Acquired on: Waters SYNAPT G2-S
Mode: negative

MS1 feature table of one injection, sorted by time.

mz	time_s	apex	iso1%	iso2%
570.887	137	2.3e2	-	-
738.798	137	2.2e2	-	-
512.785	137	1.7e2	-	-
290.889	138	4.8e2	-	-
388.838	138	3.3e2	-	-
618.822	138	3.0e2	-	-
496.887	138	2.6e2	-	-
696.772	138	2.0e2	-	-
896.684	138	1.8e2	-	-
385.937	139	2.9e2	-	-
245.895	139	2.5e2	-	-
482.852	139	2.4e2	-	-
132.927	139	2.2e2	-	-
114.990	139	2.1e2	-	-
245.875	139	1.6e2	-	-
323.855	140	2.7e2	-	-
688.785	140	2.5e2	-	-
468.895	140	2.2e2	-	-
611.808	140	2.0e2	-	-
426.860	140	2.0e2	-	-
417.842	141	2.5e2	-	-
384.874	141	2.2e2	-	-
304.851	141	2.2e2	-	-
468.856	141	1.8e2	-	-
340.869	142	4.8e2	-	-
451.883	142	2.4e2	-	-
535.840	142	1.8e2	-	-
656.882	143	8.4e2	-	-
284.931	143	4.3e2	-	-
520.861	143	2.4e2	-	-
243.947	143	2.4e2	-	-
618.788	143	1.9e2	-	-
596.819	143	1.9e2	-	-
597.771	143	1.8e2	-	-
770.776	143	1.7e2	-	-
507.804	145	3.4e2	-	-
385.872	145	2.9e2	-	-
536.842	145	2.8e2	-	-
660.852	145	2.4e2	-	-
165.903	145	2.0e2	-	-
686.776	145	1.8e2	-	-
692.793	145	1.8e2	-	-
292.986	146	4.1e2	-	-
340.865	146	3.9e2	-	-
494.907	146	3.0e2	-	-
274.885	146	2.9e2	-	-
906.739	146	2.3e2	-	-
284.267	146	2.1e2	-	-
686.807	146	2.1e2	-	-
358.933	146	2.0e2	-	-
550.808	146	1.8e2	-	-
760.816	146	1.8e2	-	-
226.965	146	1.8e2	-	-
529.788	147	3.9e2	-	-
465.846	147	3.8e2	-	-
526.866	147	2.9e2	-	-
582.779	147	2.3e2	-	-
178.051	147	2.2e2	-	-
680.795	147	2.2e2	-	-
176.961	147	2.1e2	-	-
420.906	148	2.9e2	-	-
497.816	148	2.5e2	-	-
396.891	148	2.5e2	-	-
592.827	148	2.4e2	-	-
227.884	148	2.2e2	-	-
461.801	148	2.0e2	-	-
300.908	149	3.3e2	-	-
521.912	149	3.1e2	-	-
702.777	149	2.9e2	-	-
329.871	149	2.6e2	-	-
754.800	149	2.3e2	-	-
422.813	149	2.1e2	-	-
492.808	150	3.4e2	-	-
718.751	150	3.0e2	-	-
792.857	150	2.2e2	-	-
360.973	150	2.0e2	-	-
543.822	150	1.9e2	-	-
510.879	151	3.5e2	-	-
421.810	151	3.2e2	-	-
399.833	151	2.8e2	-	-
320.851	151	2.1e2	-	-
252.937	151	2.0e2	-	-
238.869	152	4.2e2	-	-
426.926	152	4.0e2	-	-
376.880	152	3.4e2	-	-
650.764	152	3.0e2	-	-
291.883	152	2.7e2	-	-
330.839	152	2.0e2	-	-
439.820	152	2.0e2	-	-
292.888	152	2.0e2	-	-
476.839	153	3.6e2	-	-
245.876	153	2.2e2	-	-
692.832	153	1.8e2	-	-
592.872	154	4.8e2	-	-
330.917	154	4.7e2	-	-
328.904	154	2.4e2	-	-
519.870	154	2.3e2	-	-
440.887	156	5.1e2	-	-
290.887	156	3.6e2	-	-
502.894	156	3.0e2	-	-
